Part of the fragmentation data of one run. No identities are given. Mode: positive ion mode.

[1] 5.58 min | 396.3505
Product m/z | Relative
119.084 | 52
136.996 | 53
156.137 | 49
181.006 | 51
192.072 | 59
198.106 | 47
198.132 | 63
201.152 | 70
215.168 | 47
251.177 | 47
268.175 | 54
269.920 | 52
291.884 | 54
300.041 | 55
307.190 | 49
329.906 | 63
336.331 | 100
350.998 | 54
354.876 | 58
377.227 | 48
377.909 | 52
378.224 | 56

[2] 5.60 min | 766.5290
Product m/z | Relative
157.125 | 12
263.053 | 16
347.337 | 12
349.100 | 11
352.322 | 14
356.200 | 15
356.279 | 13
390.117 | 11
396.333 | 12
424.220 | 11
430.404 | 14
437.193 | 100
438.194 | 32
439.206 | 12
445.177 | 12
562.764 | 15
563.732 | 16
606.770 | 13
638.732 | 12
666.739 | 15
759.869 | 14
764.585 | 15

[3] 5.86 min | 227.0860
Product m/z | Relative
96.997 | 36
107.085 | 39
114.005 | 26
126.972 | 32
135.074 | 28
137.072 | 31
138.964 | 28
146.995 | 28
147.113 | 30
150.991 | 28
151.035 | 36
155.951 | 41
156.975 | 58
158.996 | 40
161.999 | 25
163.937 | 26
166.960 | 35
169.015 | 27
170.028 | 35
174.983 | 28
184.966 | 100
192.999 | 32

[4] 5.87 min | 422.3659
Product m/z | Relative
126.057 | 50
145.098 | 51
146.106 | 50
177.007 | 50
184.078 | 67
187.115 | 59
217.177 | 53
221.137 | 54
259.113 | 61
286.893 | 57
328.325 | 49
332.233 | 49
337.375 | 61
357.348 | 57
367.196 | 60
373.223 | 50
381.161 | 57
389.148 | 52
389.858 | 71
403.249 | 52
420.351 | 100
420.395 | 72

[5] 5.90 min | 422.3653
Product m/z | Relative
96.084 | 41
119.095 | 37
122.083 | 46
172.845 | 42
182.057 | 50
196.084 | 47
206.105 | 38
209.140 | 42
211.060 | 42
221.028 | 47
235.965 | 52
293.135 | 41
295.066 | 41
303.139 | 37
313.208 | 41
313.349 | 37
331.200 | 38
334.186 | 37
358.357 | 63
381.185 | 40
419.402 | 68
422.361 | 100

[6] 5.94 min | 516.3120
Product m/z | Relative
57.928 | 18
91.986 | 21
104.107 | 48
145.051 | 21
146.984 | 18
184.072 | 29
253.116 | 19
312.270 | 19
313.273 | 19
319.989 | 18
331.171 | 21
352.322 | 22
356.895 | 18
376.829 | 21
419.151 | 20
434.109 | 19
445.214 | 18
450.341 | 18
457.229 | 100
458.236 | 22
461.263 | 60
497.296 | 22

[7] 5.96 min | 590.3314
Product m/z | Relative
104.103 | 75
147.988 | 24
184.076 | 31
380.893 | 25
385.265 | 31
389.929 | 25
407.259 | 36
414.502 | 26
420.329 | 31
447.546 | 25
447.828 | 30
451.295 | 27
459.243 | 24
461.223 | 25
474.911 | 24
488.214 | 25
494.528 | 24
528.303 | 27
531.247 | 100
532.251 | 31
533.254 | 46
590.323 | 40

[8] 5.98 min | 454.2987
Product m/z | Relative
104.108 | 45
116.074 | 35
121.101 | 31
133.099 | 39
149.132 | 35
157.046 | 32
158.078 | 39
184.073 | 38
185.067 | 35
196.077 | 33
214.087 | 37
254.038 | 32
271.736 | 40
286.001 | 38
299.251 | 45
310.272 | 35
313.272 | 100
314.281 | 73
325.204 | 31
354.342 | 34
375.201 | 34
430.837 | 34

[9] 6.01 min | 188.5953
Product m/z | Relative
95.087 | 40
96.114 | 28
104.954 | 41
127.008 | 41
128.959 | 36
134.942 | 37
144.101 | 34
145.084 | 31
146.995 | 37
148.012 | 41
148.064 | 42
148.085 | 35
150.013 | 33
152.953 | 42
156.080 | 100
160.028 | 34
163.029 | 33
165.087 | 37
175.025 | 35
175.130 | 33
178.088 | 41
183.003 | 36

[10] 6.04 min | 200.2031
Product m/z | Relative
88.980 | 40
120.961 | 38
130.052 | 40
132.150 | 43
133.100 | 41
138.960 | 100
140.954 | 73
146.073 | 46
147.075 | 41
155.966 | 54
156.961 | 39
157.058 | 37
158.964 | 72
158.991 | 40
161.135 | 40
162.975 | 48
166.927 | 40
172.958 | 41
174.976 | 38
176.967 | 79
176.981 | 40
200.206 | 36

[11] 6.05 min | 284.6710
Product m/z | Relative
104.110 | 44
116.941 | 38
121.020 | 34
134.947 | 39
150.984 | 34
162.953 | 33
166.065 | 48
184.067 | 65
190.008 | 42
193.129 | 44
204.085 | 33
210.968 | 53
228.023 | 34
228.955 | 36
232.141 | 42
248.132 | 40
254.920 | 43
256.000 | 34
262.942 | 41
268.298 | 100
268.319 | 34
271.009 | 35

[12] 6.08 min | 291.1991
Product m/z | Relative
104.103 | 4
136.932 | 7
161.100 | 4
173.031 | 5
175.109 | 5
176.964 | 5
177.012 | 5
182.992 | 5
184.074 | 12
198.966 | 5
201.124 | 5
203.106 | 7
217.157 | 15
219.138 | 8
233.154 | 43
234.154 | 8
234.185 | 5
249.151 | 5
249.183 | 100
250.187 | 24
251.060 | 5
251.185 | 6

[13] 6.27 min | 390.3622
Product m/z | Relative
102.090 | 8
104.068 | 11
104.106 | 8
118.082 | 8
132.101 | 7
133.100 | 12
146.123 | 8
149.026 | 8
150.181 | 9
162.113 | 12
166.111 | 11
190.971 | 8
231.922 | 9
256.261 | 8
286.947 | 8
298.310 | 100
299.313 | 25
310.309 | 9
342.335 | 46
354.888 | 7
372.349 | 11
390.357 | 34

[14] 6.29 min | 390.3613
Product m/z | Relative
60.974 | 27
104.071 | 24
111.118 | 23
123.087 | 21
132.019 | 24
149.022 | 22
158.039 | 26
160.091 | 27
162.108 | 26
177.990 | 23
242.205 | 25
250.084 | 27
256.259 | 68
257.264 | 25
282.322 | 23
284.868 | 32
298.307 | 100
327.965 | 21
337.177 | 23
342.336 | 41
364.107 | 22
390.359 | 80

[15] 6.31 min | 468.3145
Product m/z | Relative
97.003 | 18
100.080 | 23
139.025 | 18
155.018 | 21
167.140 | 18
184.071 | 28
190.984 | 17
196.075 | 18
198.783 | 19
237.161 | 18
257.297 | 19
266.290 | 20
270.197 | 18
313.272 | 89
313.320 | 30
315.288 | 19
321.213 | 19
327.286 | 61
328.308 | 16
441.106 | 18
452.224 | 20
466.385 | 100

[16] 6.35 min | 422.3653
Product m/z | Relative
95.087 | 7
107.088 | 10
126.030 | 8
132.104 | 7
136.925 | 7
137.032 | 10
146.990 | 9
173.094 | 9
179.151 | 10
197.127 | 12
234.017 | 7
241.766 | 9
287.233 | 8
290.834 | 8
296.054 | 17
296.903 | 7
338.340 | 7
368.882 | 8
401.194 | 8
404.286 | 12
406.318 | 12
422.360 | 100

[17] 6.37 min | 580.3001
Product m/z | Relative
104.107 | 100
105.111 | 47
120.963 | 42
155.007 | 67
182.102 | 40
184.089 | 42
249.007 | 41
300.095 | 40
305.164 | 38
353.264 | 62
354.266 | 39
355.278 | 39
358.139 | 41
390.329 | 40
390.373 | 43
402.331 | 49
419.192 | 62
428.651 | 49
444.325 | 44
481.252 | 42
525.285 | 59
537.305 | 40

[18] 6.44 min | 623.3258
Product m/z | Relative
104.108 | 35
155.011 | 20
203.055 | 27
204.073 | 20
214.988 | 28
265.005 | 54
265.967 | 26
283.015 | 100
308.020 | 20
336.739 | 20
341.304 | 94
342.313 | 20
342.349 | 25
381.291 | 23
422.150 | 20
443.253 | 80
459.281 | 20
461.267 | 43
472.776 | 21
513.824 | 20
566.317 | 22
597.364 | 21

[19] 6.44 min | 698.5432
Product m/z | Relative
104.110 | 28
152.048 | 26
165.028 | 24
184.069 | 25
223.753 | 25
286.993 | 29
290.010 | 26
349.687 | 25
383.276 | 25
422.357 | 100
423.368 | 45
424.368 | 39
427.194 | 24
450.268 | 25
451.223 | 26
530.819 | 32
558.539 | 26
573.801 | 33
638.665 | 33
639.266 | 41
657.404 | 25
658.286 | 25

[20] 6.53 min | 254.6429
Product m/z | Relative
98.136 | 48
111.080 | 68
118.922 | 52
136.934 | 58
152.948 | 64
154.937 | 58
157.153 | 52
158.931 | 86
163.977 | 58
164.998 | 53
170.009 | 56
178.099 | 62
182.970 | 87
186.928 | 57
207.039 | 43
212.945 | 81
216.934 | 64
217.943 | 51
234.943 | 95
236.938 | 48
249.076 | 45
252.962 | 100

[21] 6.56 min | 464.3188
Product m/z | Relative
105.072 | 20
123.122 | 19
150.067 | 36
153.031 | 21
155.011 | 19
168.076 | 100
196.072 | 36
233.002 | 20
233.226 | 21
240.092 | 19
263.111 | 19
270.168 | 20
277.136 | 19
280.088 | 25
292.297 | 47
293.303 | 21
300.930 | 20
310.309 | 55
313.274 | 23
327.285 | 48
360.382 | 23
401.156 | 37

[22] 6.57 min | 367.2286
Product m/z | Relative
109.064 | 64
110.103 | 74
118.922 | 53
121.105 | 64
123.043 | 58
148.118 | 66
170.012 | 79
175.133 | 71
179.107 | 53
184.097 | 69
202.794 | 58
206.928 | 55
212.956 | 58
215.028 | 58
224.233 | 73
230.256 | 75
250.937 | 60
257.141 | 60
288.190 | 100
304.928 | 56
334.222 | 56
351.199 | 79

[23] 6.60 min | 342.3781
Product m/z | Relative
95.087 | 41
136.931 | 80
145.060 | 40
153.061 | 36
158.996 | 43
174.186 | 70
184.078 | 44
211.974 | 43
230.248 | 100
237.020 | 38
270.312 | 38
286.311 | 62
287.317 | 37
298.348 | 38
299.338 | 38
300.106 | 47
307.144 | 45
310.202 | 41
312.324 | 57
316.996 | 78
324.359 | 42
340.362 | 50

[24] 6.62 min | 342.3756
Product m/z | Relative
142.074 | 12
153.005 | 13
165.130 | 12
174.184 | 12
175.186 | 13
187.012 | 18
192.951 | 11
212.238 | 19
228.979 | 15
230.248 | 21
237.032 | 15
257.141 | 11
266.928 | 12
268.294 | 17
286.313 | 18
287.310 | 12
303.183 | 12
317.000 | 18
324.362 | 16
325.358 | 11
335.002 | 18
342.373 | 100

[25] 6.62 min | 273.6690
Product m/z | Relative
61.987 | 38
98.057 | 35
104.107 | 67
112.987 | 34
119.006 | 43
125.000 | 53
136.930 | 100
141.030 | 42
147.057 | 35
148.947 | 36
154.945 | 34
157.974 | 32
182.930 | 42
184.072 | 100
192.962 | 35
210.961 | 91
216.936 | 43
228.979 | 62
233.090 | 39
235.959 | 36
240.031 | 32
257.147 | 33

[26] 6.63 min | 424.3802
Product m/z | Relative
104.108 | 84
109.102 | 79
119.930 | 74
120.154 | 69
137.132 | 73
145.048 | 77
146.070 | 69
170.074 | 71
181.022 | 97
190.100 | 79
220.934 | 79
239.141 | 76
259.836 | 100
263.178 | 76
266.148 | 89
315.196 | 87
337.133 | 66
345.230 | 71
352.354 | 77
361.236 | 87
382.066 | 68
407.100 | 76

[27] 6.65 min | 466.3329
Product m/z | Relative
168.084 | 64
182.063 | 100
197.063 | 70
210.058 | 65
246.971 | 73
252.271 | 64
257.029 | 67
264.125 | 55
292.302 | 83
312.318 | 71
344.071 | 62
373.342 | 76
383.355 | 55
385.132 | 61
385.294 | 55
395.407 | 58
402.183 | 59
419.171 | 60
423.258 | 58
426.123 | 59
451.337 | 61
464.315 | 84

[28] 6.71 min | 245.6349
Product m/z | Relative
95.124 | 58
97.989 | 51
110.980 | 100
118.919 | 52
120.941 | 61
121.914 | 77
135.051 | 52
136.930 | 84
154.936 | 95
160.026 | 43
172.951 | 61
173.107 | 56
174.950 | 62
185.982 | 58
194.983 | 65
212.980 | 66
216.024 | 56
217.127 | 52
218.178 | 44
227.212 | 53
228.975 | 48
243.110 | 60

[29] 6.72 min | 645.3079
Product m/z | Relative
104.108 | 8
184.069 | 8
216.983 | 12
286.992 | 37
296.999 | 8
345.072 | 8
359.031 | 14
363.212 | 9
369.215 | 8
371.170 | 7
426.250 | 8
465.233 | 100
466.237 | 31
469.290 | 8
483.245 | 12
494.771 | 9
510.309 | 8
511.262 | 9
576.253 | 7
589.303 | 8
600.519 | 8
643.339 | 7

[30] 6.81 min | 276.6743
Product m/z | Relative
98.067 | 48
125.854 | 57
135.079 | 54
136.931 | 50
137.118 | 37
143.083 | 37
148.077 | 47
154.941 | 71
172.114 | 41
177.160 | 47
184.072 | 38
192.958 | 55
210.023 | 49
214.987 | 79
217.195 | 37
222.135 | 57
230.936 | 40
234.952 | 59
256.137 | 53
256.258 | 100
257.265 | 58
274.273 | 38

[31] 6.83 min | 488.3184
Product m/z | Relative
90.978 | 6
104.110 | 6
120.964 | 9
135.039 | 5
145.999 | 9
176.991 | 49
177.992 | 7
194.997 | 12
200.056 | 5
282.082 | 5
289.094 | 5
301.134 | 6
365.303 | 7
366.300 | 6
419.183 | 6
427.262 | 21
428.409 | 6
445.268 | 100
445.325 | 8
446.273 | 21
447.285 | 12
448.286 | 7

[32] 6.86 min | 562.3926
Product m/z | Relative
104.107 | 26
141.068 | 16
184.074 | 25
203.066 | 13
226.952 | 14
237.983 | 14
238.005 | 13
252.098 | 18
257.291 | 14
295.124 | 16
316.208 | 14
377.138 | 17
387.842 | 14
391.034 | 15
445.248 | 18
459.308 | 13
479.245 | 13
503.312 | 100
504.313 | 30
518.285 | 14
520.247 | 16
562.394 | 17

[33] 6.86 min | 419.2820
Product m/z | Relative
124.992 | 15
136.923 | 15
160.114 | 14
184.078 | 11
231.118 | 16
233.039 | 11
244.138 | 13
255.149 | 13
272.938 | 14
279.067 | 14
284.295 | 27
285.288 | 21
293.141 | 12
296.051 | 11
303.309 | 12
309.208 | 12
318.915 | 12
324.133 | 12
340.345 | 14
385.246 | 12
408.925 | 13
419.277 | 100

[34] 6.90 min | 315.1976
Product m/z | Relative
104.108 | 22
112.989 | 23
113.998 | 24
120.932 | 20
122.112 | 27
136.930 | 100
139.028 | 23
162.945 | 24
180.956 | 59
184.071 | 24
186.151 | 22
192.957 | 42
195.976 | 29
198.974 | 29
212.913 | 25
228.979 | 27
230.933 | 23
243.964 | 25
246.986 | 20
258.038 | 26
263.079 | 22
294.929 | 24

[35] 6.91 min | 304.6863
Product m/z | Relative
112.992 | 100
118.913 | 52
130.025 | 71
131.000 | 46
137.099 | 53
158.041 | 57
162.945 | 51
162.965 | 55
180.956 | 52
184.072 | 61
192.955 | 49
195.086 | 69
204.117 | 63
225.074 | 53
226.006 | 49
228.976 | 71
236.976 | 49
240.091 | 75
242.066 | 48
286.805 | 52
302.080 | 47
303.163 | 52

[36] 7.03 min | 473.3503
Product m/z | Relative
123.079 | 27
136.931 | 37
142.067 | 30
147.111 | 33
158.082 | 27
187.143 | 30
193.036 | 32
223.154 | 27
228.973 | 31
235.138 | 30
261.073 | 30
279.171 | 29
282.173 | 34
283.789 | 32
291.164 | 28
342.138 | 29
345.172 | 31
370.290 | 28
420.003 | 33
447.261 | 27
467.258 | 27
473.344 | 100

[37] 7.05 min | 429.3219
Product m/z | Relative
111.087 | 49
151.150 | 58
163.949 | 57
175.109 | 48
184.077 | 85
187.094 | 51
191.180 | 49
192.953 | 48
200.206 | 61
209.010 | 57
222.130 | 51
265.229 | 51
269.920 | 58
270.270 | 48
284.869 | 48
309.153 | 55
311.289 | 64
312.299 | 71
315.123 | 51
352.867 | 49
368.184 | 49
429.318 | 100

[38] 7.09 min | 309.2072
Product m/z | Relative
109.061 | 100
112.987 | 45
116.928 | 47
125.003 | 58
136.930 | 42
149.130 | 56
157.952 | 56
162.947 | 39
165.123 | 40
174.946 | 39
188.921 | 43
200.805 | 40
202.987 | 56
212.136 | 62
212.945 | 53
216.006 | 42
216.124 | 59
221.007 | 40
242.062 | 46
243.098 | 55
260.094 | 35
272.160 | 44

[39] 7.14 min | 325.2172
Product m/z | Relative
104.108 | 100
107.083 | 35
122.106 | 38
130.998 | 79
143.081 | 35
151.043 | 46
170.098 | 43
177.031 | 35
184.072 | 55
191.101 | 31
197.052 | 31
212.960 | 42
216.971 | 34
219.093 | 33
220.089 | 43
231.992 | 36
232.975 | 38
244.026 | 32
258.899 | 35
262.927 | 32
264.879 | 35
292.200 | 32

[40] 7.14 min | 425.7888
Product m/z | Relative
138.068 | 38
140.962 | 35
156.070 | 47
173.086 | 42
184.072 | 40
206.948 | 39
243.216 | 38
270.103 | 40
272.147 | 43
273.740 | 50
275.187 | 48
278.297 | 40
284.175 | 100
292.683 | 86
297.233 | 50
298.785 | 45
315.678 | 44
326.264 | 40
341.176 | 52
355.203 | 37
374.231 | 35
385.274 | 38

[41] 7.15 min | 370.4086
Product m/z | Relative
101.060 | 74
109.905 | 80
110.031 | 77
124.999 | 66
131.084 | 97
139.033 | 98
199.138 | 72
202.219 | 77
206.128 | 71
207.020 | 66
208.014 | 78
212.186 | 92
231.245 | 80
248.016 | 80
262.067 | 100
264.268 | 71
284.285 | 75
305.193 | 65
311.297 | 71
314.338 | 77
342.248 | 77
368.433 | 69

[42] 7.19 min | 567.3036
Product m/z | Relative
125.003 | 52
139.018 | 43
151.116 | 45
163.151 | 45
184.072 | 90
197.200 | 56
203.069 | 45
252.149 | 50
260.090 | 43
341.177 | 67
341.201 | 69
363.213 | 47
381.330 | 100
383.331 | 51
400.836 | 43
453.330 | 45
477.281 | 49
488.355 | 45
523.259 | 45
539.293 | 67
547.449 | 56
565.398 | 46

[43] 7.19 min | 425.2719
Product m/z | Relative
98.103 | 47
124.995 | 47
133.103 | 40
145.106 | 40
154.939 | 50
161.031 | 44
161.102 | 40
161.132 | 49
167.025 | 43
172.117 | 43
183.116 | 41
184.074 | 79
194.941 | 44
212.232 | 42
256.269 | 100
277.140 | 50
296.061 | 42
309.090 | 45
331.215 | 76
335.285 | 43
375.140 | 51
382.763 | 68

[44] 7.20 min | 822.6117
Product m/z | Relative
125.099 | 20
125.164 | 21
157.098 | 21
161.865 | 19
184.072 | 100
185.075 | 30
207.168 | 23
226.179 | 20
229.195 | 23
249.110 | 16
266.036 | 17
282.691 | 21
325.284 | 17
338.326 | 19
341.160 | 17
348.190 | 16
351.184 | 16
362.213 | 23
365.152 | 17
505.245 | 17
659.538 | 16
681.862 | 17

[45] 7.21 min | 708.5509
Product m/z | Relative
97.030 | 17
117.055 | 23
145.046 | 19
184.073 | 18
204.083 | 17
216.999 | 21
226.946 | 19
259.094 | 17
273.181 | 28
278.234 | 20
301.145 | 19
301.217 | 17
314.125 | 18
409.722 | 20
423.733 | 16
528.834 | 17
562.812 | 17
572.513 | 19
577.453 | 20
613.319 | 21
705.049 | 17
708.541 | 100

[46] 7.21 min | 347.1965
Product m/z | Relative
111.080 | 31
134.066 | 30
134.105 | 40
149.096 | 35
157.118 | 36
173.063 | 37
177.129 | 41
179.138 | 37
184.056 | 28
186.018 | 27
189.060 | 34
196.124 | 37
213.021 | 25
219.171 | 100
220.015 | 32
223.032 | 26
226.173 | 33
238.942 | 25
304.273 | 28
306.020 | 36
312.175 | 33
317.171 | 41

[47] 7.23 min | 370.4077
Product m/z | Relative
86.122 | 3
95.087 | 3
134.098 | 4
141.863 | 3
163.057 | 3
176.959 | 3
177.065 | 3
196.004 | 3
197.016 | 3
200.978 | 3
202.216 | 11
228.245 | 3
230.247 | 15
231.255 | 4
260.922 | 3
266.111 | 3
286.304 | 3
303.832 | 3
314.340 | 4
321.311 | 3
352.395 | 8
370.404 | 100

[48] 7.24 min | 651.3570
Product m/z | Relative
104.116 | 41
109.090 | 42
150.096 | 37
184.071 | 82
195.097 | 37
197.080 | 39
202.019 | 42
256.995 | 44
259.166 | 57
273.070 | 43
283.016 | 41
296.253 | 36
317.121 | 49
353.226 | 37
454.288 | 37
471.277 | 47
507.390 | 37
516.358 | 39
528.802 | 38
536.906 | 38
619.081 | 41
651.354 | 100

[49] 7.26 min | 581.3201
Product m/z | Relative
121.101 | 18
183.000 | 15
209.143 | 15
220.083 | 16
274.175 | 16
276.181 | 16
284.307 | 15
302.253 | 18
321.204 | 18
363.137 | 16
396.872 | 18
414.705 | 16
431.271 | 17
535.266 | 30
537.300 | 16
538.298 | 18
561.255 | 21
563.295 | 23
563.304 | 31
578.483 | 22
579.275 | 53
581.313 | 100

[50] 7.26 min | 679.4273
Product m/z | Relative
119.091 | 22
184.070 | 38
185.097 | 21
186.074 | 20
233.136 | 25
237.140 | 22
271.094 | 19
280.148 | 19
314.160 | 26
376.211 | 21
377.837 | 23
391.199 | 20
420.117 | 21
434.213 | 23
444.321 | 26
527.618 | 20
544.499 | 25
557.333 | 23
569.219 | 25
651.736 | 25
677.408 | 34
679.422 | 100

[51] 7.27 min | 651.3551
Product m/z | Relative
184.075 | 90
193.116 | 42
249.171 | 55
259.167 | 38
265.011 | 47
283.017 | 96
284.023 | 50
317.801 | 40
355.214 | 38
369.338 | 40
378.770 | 50
418.883 | 40
425.787 | 39
471.066 | 48
471.294 | 77
472.296 | 38
482.283 | 46
488.325 | 38
499.801 | 52
503.311 | 43
540.784 | 41
651.354 | 100

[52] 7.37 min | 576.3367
Product m/z | Relative
115.900 | 23
163.120 | 24
184.071 | 54
195.005 | 43
208.001 | 42
228.236 | 28
296.708 | 23
301.134 | 24
307.225 | 23
321.215 | 24
362.311 | 23
369.336 | 64
426.291 | 26
465.239 | 26
489.289 | 78
490.293 | 45
515.302 | 23
535.270 | 100
536.272 | 49
562.269 | 23
573.369 | 23
576.332 | 27

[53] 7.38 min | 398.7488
Product m/z | Relative
104.037 | 40
135.002 | 45
163.019 | 37
191.103 | 39
192.105 | 41
196.020 | 42
197.132 | 37
210.113 | 40
212.229 | 39
237.845 | 38
241.200 | 39
288.178 | 45
295.196 | 38
329.209 | 38
341.174 | 100
342.178 | 39
348.688 | 40
354.383 | 38
359.185 | 80
363.192 | 74
369.211 | 59
379.288 | 40

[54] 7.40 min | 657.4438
Product m/z | Relative
163.112 | 19
186.944 | 19
201.157 | 21
228.037 | 20
259.169 | 56
260.172 | 20
267.122 | 100
285.140 | 18
289.286 | 20
323.183 | 52
325.205 | 36
326.217 | 19
335.678 | 20
341.190 | 42
351.191 | 19
351.266 | 19
353.263 | 71
355.272 | 21
357.142 | 28
357.229 | 21
398.164 | 22
655.401 | 29

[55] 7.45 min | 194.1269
Product m/z | Relative
100.990 | 57
106.004 | 45
112.994 | 41
131.002 | 100
133.096 | 34
134.949 | 62
136.112 | 39
153.021 | 9
164.982 | 32
171.033 | 26
179.109 | 30

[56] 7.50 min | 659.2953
Product m/z | Relative
157.102 | 12
259.166 | 12
267.120 | 47
268.125 | 19
323.187 | 37
324.187 | 17
325.201 | 10
329.137 | 8
329.250 | 9
333.296 | 8
367.193 | 13
391.034 | 8
415.175 | 35
416.172 | 13
433.182 | 11
471.244 | 20
520.508 | 11
521.512 | 11
527.296 | 13
533.634 | 9
548.112 | 9
659.288 | 100

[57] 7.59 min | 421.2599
Product m/z | Relative
70.968 | 24
104.970 | 25
133.098 | 20
136.044 | 24
137.028 | 25
146.983 | 24
147.115 | 100
152.862 | 23
153.052 | 57
157.101 | 20
160.119 | 20
161.130 | 22
171.066 | 38
177.993 | 20
187.145 | 20
213.032 | 20
309.128 | 36
331.220 | 37
335.220 | 27
343.205 | 21
369.227 | 22
381.375 | 22

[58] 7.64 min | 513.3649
Product m/z | Relative
199.056 | 10
240.145 | 13
283.135 | 12
288.185 | 11
294.680 | 10
313.202 | 36
329.246 | 30
331.217 | 21
348.191 | 19
348.690 | 19
349.246 | 10
350.258 | 100
350.755 | 69
351.260 | 20
352.740 | 11
358.230 | 11
359.262 | 11
367.191 | 24
368.204 | 11
369.197 | 11
384.278 | 10
511.353 | 13

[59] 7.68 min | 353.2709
Product m/z | Relative
95.093 | 35
100.079 | 40
105.019 | 45
112.026 | 35
113.994 | 34
114.090 | 39
131.002 | 66
134.992 | 36
135.115 | 55
149.013 | 36
151.006 | 37
164.013 | 34
223.130 | 37
227.039 | 37
257.990 | 34
295.191 | 100
313.199 | 60
314.206 | 57
320.224 | 36
332.213 | 73
335.211 | 47
338.209 | 37

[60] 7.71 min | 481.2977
Product m/z | Relative
98.987 | 18
116.991 | 24
179.975 | 20
181.111 | 20
201.202 | 29
236.140 | 21
253.198 | 20
256.227 | 22
256.264 | 23
288.685 | 22
352.371 | 28
355.223 | 33
356.228 | 34
367.192 | 33
367.213 | 24
368.192 | 45
369.185 | 22
371.198 | 18
373.202 | 19
423.139 | 25
449.185 | 23
481.291 | 100

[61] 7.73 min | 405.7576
Product m/z | Relative
95.085 | 43
123.114 | 47
202.115 | 43
210.108 | 80
211.080 | 47
247.103 | 46
261.116 | 98
280.185 | 43
289.165 | 46
292.905 | 44
316.264 | 48
319.196 | 43
347.085 | 43
361.177 | 78
363.190 | 92
364.185 | 100
364.400 | 54
366.221 | 44
367.197 | 60
369.212 | 43
392.292 | 99
403.311 | 60

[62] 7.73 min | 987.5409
Product m/z | Relative
166.124 | 10
332.179 | 13
350.220 | 16
350.898 | 10
351.173 | 10
351.240 | 11
352.221 | 13
354.273 | 11
374.214 | 11
390.342 | 10
456.438 | 24
531.266 | 11
582.425 | 11
591.310 | 12
653.037 | 11
657.467 | 14
659.287 | 100
660.295 | 41
661.362 | 12
680.409 | 11
690.422 | 12
985.526 | 11

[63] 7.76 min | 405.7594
Product m/z | Relative
128.060 | 31
131.059 | 47
147.116 | 38
187.943 | 35
208.149 | 32
210.107 | 80
233.090 | 40
233.111 | 36
247.787 | 38
261.117 | 36
262.115 | 36
294.322 | 50
299.191 | 43
310.904 | 41
313.212 | 38
337.212 | 32
348.699 | 42
356.144 | 32
363.191 | 100
364.186 | 47
384.236 | 33
392.285 | 64

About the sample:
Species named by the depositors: Bryozoan and Tunicates
Instrument: maXis
Study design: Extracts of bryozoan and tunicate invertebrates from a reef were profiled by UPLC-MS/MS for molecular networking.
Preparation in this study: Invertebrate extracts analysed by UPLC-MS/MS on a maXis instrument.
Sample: material: invertebrate extract (bryozoan or tunicate); method: UPLC-MS/MS, maXis
Project: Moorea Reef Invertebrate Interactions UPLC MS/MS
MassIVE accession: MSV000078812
